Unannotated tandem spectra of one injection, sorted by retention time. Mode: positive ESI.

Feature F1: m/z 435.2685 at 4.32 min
Intense [>50%]: 187.119, 417.325
Moderate [15-50%]: 229.062, 293.296, 361.302, 363.408, 375.257, 377.364, 403.138
Faint [<15%]: 211.208, 235.264, 253.169, 271.197, 320.971, 322.942, 325.143, 329.290, 387.091, 391.197, 399.284, 405.396, 418.420

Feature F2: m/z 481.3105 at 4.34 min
Intense [>50%]: 472.847
Moderate [15-50%]: 369.150, 387.117, 405.198, 463.209, 464.268
Faint [<15%]: 99.046, 122.990, 157.036, 181.088, 215.043, 239.111, 271.197, 295.222, 353.329, 371.137, 393.328, 421.318, 423.359, 445.316, 449.245, 473.534

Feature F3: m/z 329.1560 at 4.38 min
Intense [>50%]: 255.129
Moderate [15-50%]: 137.023, 181.032, 183.053, 195.111, 197.106
Faint [<15%]: 95.031, 123.011, 136.099, 138.051, 139.164, 165.149, 211.137, 237.220, 239.134, 253.065, 255.781, 269.241, 271.220, 297.276, 311.250, 312.294

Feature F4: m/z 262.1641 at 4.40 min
Intense [>50%]: 217.087, 227.074, 245.137
Moderate [15-50%]: 95.131, 97.027, 109.099
Faint [<15%]: 99.060, 111.030, 113.099, 115.041, 127.057, 131.105, 139.143, 142.100, 171.146, 179.157, 185.016, 186.077, 188.157, 199.074, 202.183, 230.060

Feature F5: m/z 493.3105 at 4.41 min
Intense [>50%]: 187.093
Moderate [15-50%]: 461.250, 475.446
Faint [<15%]: 154.094, 267.191, 285.205, 287.111, 307.232, 323.221, 344.986, 361.233, 381.377, 399.191, 417.233, 419.199, 433.146, 435.248, 447.335, 449.276, 476.377, 481.854, 484.839

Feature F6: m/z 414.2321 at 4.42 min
Intense [>50%]: 397.250
Moderate [15-50%]: 133.053, 221.136, 309.176
Faint [<15%]: 89.071, 177.112, 265.142, 353.242, 397.884

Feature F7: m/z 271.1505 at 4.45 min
Intense [>50%]: 163.072, 195.098
Moderate [15-50%]: 165.088
Faint [<15%]: 197.078, 241.140, 271.149

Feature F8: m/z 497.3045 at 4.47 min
Intense [>50%]: 195.098
Moderate [15-50%]: 163.072, 271.150
Faint [<15%]: 103.039, 151.072, 165.088, 177.088, 207.098, 209.113, 227.124, 239.124, 241.140, 253.140

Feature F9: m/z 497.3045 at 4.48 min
Intense [>50%]: 465.310
Moderate [15-50%]: 271.162, 488.447
Faint [<15%]: 195.085, 227.164, 239.099, 315.060, 403.253, 421.277, 433.305, 437.386, 439.342, 466.287, 479.325, 480.214

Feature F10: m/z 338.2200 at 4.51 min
Intense [>50%]: 254.111, 280.158
Moderate [15-50%]: 106.907, 140.143, 178.875, 209.134, 236.164, 306.325, 320.181

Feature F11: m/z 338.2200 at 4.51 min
Intense [>50%]: 115.060, 123.096, 320.347, 321.204
Moderate [15-50%]: 141.027, 254.128, 278.255, 289.193
Faint [<15%]: 137.125, 203.102, 215.157, 219.172, 225.180, 236.269, 250.249, 251.223, 262.285, 279.195, 292.297, 302.377, 303.287, 306.326

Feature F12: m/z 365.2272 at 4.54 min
Intense [>50%]: 347.287
Moderate [15-50%]: 233.159, 289.110, 293.316, 305.210, 307.227, 329.359, 333.366, 348.243
Faint [<15%]: 121.156, 123.154, 156.187, 174.142, 209.104, 235.198, 243.070, 250.068, 283.267, 291.320, 295.197, 323.264, 330.260

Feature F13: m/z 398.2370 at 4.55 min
Intense [>50%]: 363.110, 380.359
Moderate [15-50%]: 295.123, 329.281, 381.309
Faint [<15%]: 99.126, 111.153, 123.059, 140.117, 141.094, 155.129, 251.188, 267.183, 308.131, 309.226, 323.175, 324.161, 338.303, 340.281, 354.316, 366.270, 389.894

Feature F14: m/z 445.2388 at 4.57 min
Intense [>50%]: 195.102, 253.149, 371.215
Moderate [15-50%]: 181.083, 239.141, 311.235, 313.163, 429.156
Faint [<15%]: 122.993, 137.043, 139.029, 183.028, 197.163, 237.130, 255.110, 267.194, 295.195, 297.150, 371.910, 385.325, 427.286, 436.736

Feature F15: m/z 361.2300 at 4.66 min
Intense [>50%]: 287.235, 343.228
Moderate [15-50%]: 195.141, 197.132, 213.086, 229.109, 255.233, 269.216, 271.160, 301.098, 316.177, 329.191, 344.283
Faint [<15%]: 123.053, 137.102, 155.111, 199.131, 272.226, 273.282, 313.260, 315.308, 326.377

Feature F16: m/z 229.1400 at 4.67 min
Intense [>50%]: 211.082
Moderate [15-50%]: 183.109, 193.173
Faint [<15%]: 102.057, 137.099, 139.113, 140.160, 154.200, 155.129, 156.143, 157.135, 165.088, 167.127, 169.046, 171.057, 184.216, 187.083, 194.194, 195.141, 197.024, 201.118, 212.128

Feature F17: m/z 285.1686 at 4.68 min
Intense [>50%]: 253.150, 267.144
Moderate [15-50%]: 197.066, 239.135
Faint [<15%]: 123.109, 140.123, 141.064, 149.127, 156.125, 167.105, 183.165, 185.026, 211.079, 225.194, 243.220, 249.205, 251.165, 253.844, 257.215, 268.126, 269.162, 270.171

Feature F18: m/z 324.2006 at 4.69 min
Intense [>50%]: 306.168, 306.256
Moderate [15-50%]: 105.074, 106.908, 222.163, 261.142, 276.240, 290.278, 296.135, 297.364, 312.369

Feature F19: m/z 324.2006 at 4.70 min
Intense [>50%]: 306.273
Moderate [15-50%]: 140.156, 255.264, 266.271, 292.230, 307.267
Faint [<15%]: 123.161, 152.035, 180.113, 210.068, 219.052, 235.170, 240.180, 244.264, 246.297, 261.300, 264.252, 267.171, 278.243, 289.266, 297.184, 305.382

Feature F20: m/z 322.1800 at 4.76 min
Intense [>50%]: 304.143
Moderate [15-50%]: 193.243, 234.289, 260.175, 287.198, 302.257, 305.210
Faint [<15%]: 187.166, 190.049, 220.164, 223.143, 232.231, 233.284, 236.161, 248.247, 260.947, 264.197, 278.220, 280.210, 286.000, 293.291, 294.812

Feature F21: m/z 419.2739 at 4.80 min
Intense [>50%]: 211.035, 213.142, 255.110, 287.126, 315.176, 345.259, 387.238, 401.345
Moderate [15-50%]: 105.142, 197.167, 227.162, 253.169, 269.187, 271.185, 275.118, 309.272, 313.271, 327.271, 329.361, 331.259, 361.110, 389.339

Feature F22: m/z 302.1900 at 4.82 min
Intense [>50%]: 267.205, 285.197
Moderate [15-50%]: 179.232, 239.176, 284.278
Faint [<15%]: 97.105, 99.095, 123.086, 137.116, 165.177, 169.163, 181.147, 185.124, 189.202, 203.153, 207.266, 211.177, 221.231, 227.245, 243.141, 249.277, 287.328

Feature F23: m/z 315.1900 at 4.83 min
Intense [>50%]: 239.081, 297.206
Moderate [15-50%]: 241.148, 255.112, 269.219
Faint [<15%]: 123.150, 169.078, 181.202, 183.114, 187.193, 197.115, 209.070, 213.227, 227.107, 243.121, 257.169, 259.195, 268.272, 279.221, 283.232, 285.282, 298.185

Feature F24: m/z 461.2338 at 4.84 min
Intense [>50%]: 255.090, 269.129, 387.228
Moderate [15-50%]: 181.052, 195.107, 197.156, 237.133, 253.110, 313.186, 329.164
Faint [<15%]: 122.982, 137.000, 183.038, 209.087, 239.088, 311.254, 327.228, 369.209, 371.227, 429.325, 431.268, 443.339

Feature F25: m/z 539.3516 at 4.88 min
Intense [>50%]: 215.069, 445.309, 463.355
Moderate [15-50%]: 123.071, 181.140, 481.346, 521.525, 522.261
Faint [<15%]: 137.153, 157.068, 255.158, 273.198, 283.136, 284.095, 409.262, 411.359, 427.379, 429.387, 462.516, 506.148, 507.383, 530.279

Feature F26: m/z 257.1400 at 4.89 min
Intense [>50%]: 239.133
Moderate [15-50%]: 99.124, 169.118, 197.114, 240.154
Faint [<15%]: 123.032, 130.149, 138.082, 139.181, 140.107, 155.160, 157.052, 167.155, 183.168, 198.138, 199.125, 201.112, 211.169, 221.168, 223.146, 225.192, 238.094

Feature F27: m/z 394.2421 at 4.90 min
Intense [>50%]: 377.272
Moderate [15-50%]: 209.150, 376.320
Faint [<15%]: 88.126, 97.131, 99.093, 111.067, 112.992, 123.109, 125.103, 127.052, 141.135, 157.161, 179.227, 334.213, 343.341, 358.329, 359.317, 362.245, 363.329, 364.350, 375.677

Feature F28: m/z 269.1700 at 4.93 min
Intense [>50%]: 251.154
Moderate [15-50%]: 233.152
Faint [<15%]: 109.031, 123.034, 137.046, 140.106, 163.073, 165.105, 167.045, 169.027, 181.102, 191.169, 195.100, 196.112, 205.135, 207.141, 209.126, 211.118, 212.109, 223.153, 237.192, 252.079

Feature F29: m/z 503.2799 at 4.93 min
Intense [>50%]: 253.140, 311.182, 503.281
Moderate [15-50%]: 181.083, 195.098, 239.125, 297.166, 369.224, 371.203, 429.245
Faint [<15%]: 123.041, 137.057, 139.073, 140.080, 169.083, 179.104, 183.062, 197.114, 209.114, 255.119, 313.161, 355.208

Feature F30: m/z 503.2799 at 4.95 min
Intense [>50%]: 195.118, 253.167, 311.243, 429.304
Moderate [15-50%]: 181.071, 239.133, 297.186, 369.281, 371.252, 383.304
Faint [<15%]: 137.030, 197.144, 235.216, 255.129, 281.097, 307.241, 313.207, 325.333, 365.307, 443.346, 471.274, 485.363

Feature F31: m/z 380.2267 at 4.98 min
Intense [>50%]: 123.040, 362.271, 363.193
Moderate [15-50%]: 99.104, 345.252, 348.302
Faint [<15%]: 125.156, 152.945, 157.102, 169.137, 179.149, 209.123, 240.199, 250.060, 267.230, 287.169, 304.266, 317.185, 320.308, 334.354, 344.385, 371.329

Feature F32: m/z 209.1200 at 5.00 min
Intense [>50%]: 191.189
Moderate [15-50%]: 139.107, 167.150
Faint [<15%]: 113.105, 123.102, 133.083, 137.098, 145.150, 149.094, 151.108, 153.108, 163.081, 173.167, 177.101, 179.151, 181.185

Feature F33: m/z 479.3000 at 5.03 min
Intense [>50%]: 403.357, 421.341, 461.359
Moderate [15-50%]: 250.222, 300.702, 385.181, 405.256, 419.293, 447.342, 460.451, 462.375, 470.117, 471.017
Faint [<15%]: 155.016, 214.893, 251.158, 266.181, 271.234, 279.021, 285.205, 359.188, 446.299

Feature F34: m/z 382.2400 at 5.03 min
Intense [>50%]: 135.966, 142.080, 165.957, 209.077, 284.977, 308.156, 321.088, 326.793

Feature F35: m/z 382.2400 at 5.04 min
Intense [>50%]: 364.203
Moderate [15-50%]: 350.319, 365.247
Faint [<15%]: 113.114, 115.148, 123.096, 141.071, 193.123, 194.177, 229.218, 243.118, 251.166, 267.190, 284.217, 294.276, 308.304, 309.080, 322.232, 324.239, 336.306, 346.169, 347.229

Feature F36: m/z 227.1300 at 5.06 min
Intense [>50%]: 209.097
Moderate [15-50%]: 167.098, 169.045
Faint [<15%]: 99.136, 111.100, 113.068, 121.125, 127.143, 139.117, 151.122, 153.115, 163.175, 181.183, 183.155, 185.110, 191.094, 195.178, 199.163, 208.124, 209.940

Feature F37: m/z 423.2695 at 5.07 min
Intense [>50%]: 347.192, 365.222
Moderate [15-50%]: 405.257
Faint [<15%]: 137.090, 157.109, 171.171, 213.176, 215.115, 251.264, 267.168, 291.162, 295.261, 309.336, 311.322, 329.283, 335.361, 349.321, 363.201, 377.324, 391.319, 406.267, 414.864

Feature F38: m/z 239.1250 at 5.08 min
Intense [>50%]: 163.072
Faint [<15%]: 97.065, 111.044, 113.059, 121.101, 123.080, 125.096, 139.111, 156.138, 177.088, 179.142, 181.085, 182.153, 193.121, 209.114, 221.116, 239.125

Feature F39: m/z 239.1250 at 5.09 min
Intense [>50%]: 163.089, 221.161
Moderate [15-50%]: 181.132, 209.126
Faint [<15%]: 97.109, 109.080, 111.084, 113.058, 123.078, 139.125, 149.139, 156.173, 161.187, 165.216, 167.212, 179.165, 193.122, 203.162, 207.149, 211.193, 220.239, 222.144

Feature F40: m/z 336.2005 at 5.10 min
Intense [>50%]: 318.294
Moderate [15-50%]: 97.120, 99.045, 101.110, 113.091, 123.078, 245.087, 301.231, 319.154
Faint [<15%]: 110.957, 115.139, 125.115, 131.032, 136.050, 140.863, 251.220, 262.201, 276.304, 278.225, 292.198, 300.337, 304.235

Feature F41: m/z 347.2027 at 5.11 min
Intense [>50%]: 315.184, 329.214
Moderate [15-50%]: 270.178, 275.214, 287.249, 312.202, 330.169
Faint [<15%]: 102.081, 123.140, 197.161, 201.219, 209.226, 214.998, 219.049, 242.216, 272.342, 289.211, 301.339, 302.320, 303.257, 305.291, 311.280

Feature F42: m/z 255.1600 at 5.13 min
Intense [>50%]: 195.115, 237.159
Moderate [15-50%]: 123.076, 138.093, 219.094
Faint [<15%]: 74.059, 113.085, 137.029, 140.066, 155.078, 156.094, 166.034, 177.078, 179.100, 181.046, 197.076, 199.073, 209.134, 222.121, 223.119, 236.287, 238.163

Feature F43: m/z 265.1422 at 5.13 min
Intense [>50%]: 149.059, 247.132, 265.140
Moderate [15-50%]: 219.137
Faint [<15%]: 109.064, 113.059, 121.028, 123.080, 125.059, 137.059, 137.096, 139.075, 149.096, 165.054, 165.091, 195.099, 201.127, 205.122, 207.100, 207.137, 223.132, 247.168

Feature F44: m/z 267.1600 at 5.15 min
Intense [>50%]: 249.197
Moderate [15-50%]: 123.133, 154.141, 209.171
Faint [<15%]: 121.102, 127.052, 139.137, 151.153, 167.064, 169.097, 179.181, 193.115, 195.248, 197.043, 203.214, 207.136, 221.160, 225.211, 231.193, 235.212, 239.266, 250.179

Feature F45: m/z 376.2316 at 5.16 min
Intense [>50%]: 118.022, 133.938, 146.926, 169.813, 319.147, 336.916, 345.130, 352.026

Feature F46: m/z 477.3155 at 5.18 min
Intense [>50%]: 255.121, 269.181, 271.127, 403.227, 445.268, 459.338
Moderate [15-50%]: 123.096, 137.050, 195.121, 197.126, 211.057, 213.079, 285.151, 311.291, 329.158, 345.224, 367.286, 383.197, 401.231, 419.348, 443.380, 460.326

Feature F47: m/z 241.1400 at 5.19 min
Intense [>50%]: 223.116
Faint [<15%]: 111.077, 113.077, 167.137, 181.114, 183.124, 195.165, 205.099, 209.098, 213.082, 223.987

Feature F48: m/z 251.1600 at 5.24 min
Intense [>50%]: 233.151
Moderate [15-50%]: 123.084, 151.100, 209.147, 215.150
Faint [<15%]: 113.035, 121.113, 159.175, 163.103, 167.151, 175.144, 177.184, 179.115, 187.181, 191.165, 193.133, 195.129, 205.201, 219.138, 221.156, 223.198, 234.034

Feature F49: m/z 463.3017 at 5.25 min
Intense [>50%]: 431.207, 445.285, 446.195
Moderate [15-50%]: 197.117, 255.096, 257.141, 305.126, 327.078, 329.250, 331.249, 369.220, 387.197, 389.218, 399.318, 401.232, 403.290, 405.330, 433.339
Faint [<15%]: 122.957, 139.033, 359.229, 388.454

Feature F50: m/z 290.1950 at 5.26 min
Intense [>50%]: 273.127
Moderate [15-50%]: 227.071, 255.201, 272.196
Faint [<15%]: 97.089, 109.080, 111.126, 113.083, 139.094, 141.080, 155.153, 169.045, 170.939, 179.146, 185.046, 187.130, 209.176, 213.178, 240.192, 245.193, 258.108, 273.866

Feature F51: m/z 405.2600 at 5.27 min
Intense [>50%]: 387.302, 388.355
Moderate [15-50%]: 211.170, 271.334, 292.226, 313.274, 330.317, 342.400, 347.271, 359.349, 360.373, 370.406, 373.282, 386.444
Faint [<15%]: 99.078, 197.199, 198.176, 273.249, 329.217, 331.321, 345.276, 361.279

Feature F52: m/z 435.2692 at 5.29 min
Intense [>50%]: 143.117
Moderate [15-50%]: 221.150, 233.150, 293.182
Faint [<15%]: 98.984, 99.079, 103.130, 112.904, 139.071, 151.072, 155.117, 163.071, 171.029, 195.098, 209.148, 209.845, 213.030, 221.843, 276.155, 281.182, 318.135, 397.334

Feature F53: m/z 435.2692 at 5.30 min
Intense [>50%]: 281.165, 293.263, 403.334, 417.325
Moderate [15-50%]: 143.133, 253.245, 265.176, 365.245, 371.280, 377.381, 418.436
Faint [<15%]: 215.152, 221.145, 271.208, 325.157, 329.209, 345.003, 359.124, 361.212, 375.326, 392.267, 400.277

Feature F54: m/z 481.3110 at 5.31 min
Intense [>50%]: 405.242, 423.264
Moderate [15-50%]: 387.169, 463.362
Faint [<15%]: 123.005, 137.055, 155.003, 157.007, 181.085, 215.108, 229.138, 273.131, 291.252, 293.078, 295.259, 369.298, 371.360, 407.316, 421.217, 422.146, 449.201, 464.291

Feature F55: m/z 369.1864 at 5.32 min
Intense [>50%]: 255.179, 295.232, 299.207
Moderate [15-50%]: 165.071, 195.149, 197.106, 209.116, 235.192, 237.169, 309.189, 337.256, 351.301
Faint [<15%]: 123.045, 137.085, 179.131, 181.173, 221.183, 247.288, 251.158, 277.289, 291.242, 311.260

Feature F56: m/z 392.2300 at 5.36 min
Intense [>50%]: 329.266, 357.234, 374.266, 375.264
Moderate [15-50%]: 97.067, 99.074, 100.931, 109.123, 113.021, 115.039, 123.075, 148.956, 171.171, 280.227, 341.205
Faint [<15%]: 125.109, 127.108, 143.101, 150.050, 157.082, 167.087, 293.196

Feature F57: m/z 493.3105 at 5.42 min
Intense [>50%]: 435.265, 475.364
Moderate [15-50%]: 285.126, 380.391, 399.240, 417.309, 419.283, 460.307, 461.339, 476.462
Faint [<15%]: 195.071, 310.247, 311.342, 313.197, 343.204, 353.326, 365.417, 381.281, 401.367, 403.293, 433.349, 457.460

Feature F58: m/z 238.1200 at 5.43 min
Intense [>50%]: 156.138
Moderate [15-50%]: 98.096, 180.078, 238.120

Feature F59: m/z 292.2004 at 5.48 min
Intense [>50%]: 221.148
Moderate [15-50%]: 222.133, 274.257
Faint [<15%]: 115.100, 124.108, 209.147, 232.266, 234.144, 256.243, 257.190, 273.262, 275.178

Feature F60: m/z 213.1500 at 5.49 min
Intense [>50%]: 185.149, 195.154
Moderate [15-50%]: 153.123, 167.123
Faint [<15%]: 98.125, 115.080, 121.097, 127.128, 138.129, 139.100, 141.046, 143.091, 149.176, 153.921, 155.134, 156.183, 157.180, 171.178, 177.166, 181.221, 185.799, 196.113

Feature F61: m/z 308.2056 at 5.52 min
Intense [>50%]: 290.174
Faint [<15%]: 99.092, 112.986, 113.060, 122.096, 138.092, 140.143, 147.079, 164.108, 177.091, 179.107, 180.101, 180.111, 212.152, 272.164

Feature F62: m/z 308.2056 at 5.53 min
Intense [>50%]: 290.213
Moderate [15-50%]: 291.098
Faint [<15%]: 148.154, 163.166, 177.173, 180.108, 183.160, 202.250, 205.124, 208.248, 222.137, 232.286, 246.302, 248.225, 250.304, 262.219, 264.228, 266.191, 272.294, 273.277, 276.272, 278.290

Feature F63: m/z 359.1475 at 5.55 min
Intense [>50%]: 251.067, 267.050
Moderate [15-50%]: 91.053, 126.983, 144.963, 249.037, 341.121
Faint [<15%]: 81.097, 97.032, 98.970, 105.086, 108.998, 123.054, 128.998, 188.994, 195.060, 201.022, 219.047, 231.016, 251.738, 342.046

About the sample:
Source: Homo sapiens
Instrument: LTQ Orbitrap Velos
Study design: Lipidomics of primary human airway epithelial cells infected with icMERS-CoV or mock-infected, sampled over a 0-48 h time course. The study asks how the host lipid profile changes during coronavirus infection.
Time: 24 h
Material: primary human airway epithelial cells
Treatment: icMERS-CoV infection
Method: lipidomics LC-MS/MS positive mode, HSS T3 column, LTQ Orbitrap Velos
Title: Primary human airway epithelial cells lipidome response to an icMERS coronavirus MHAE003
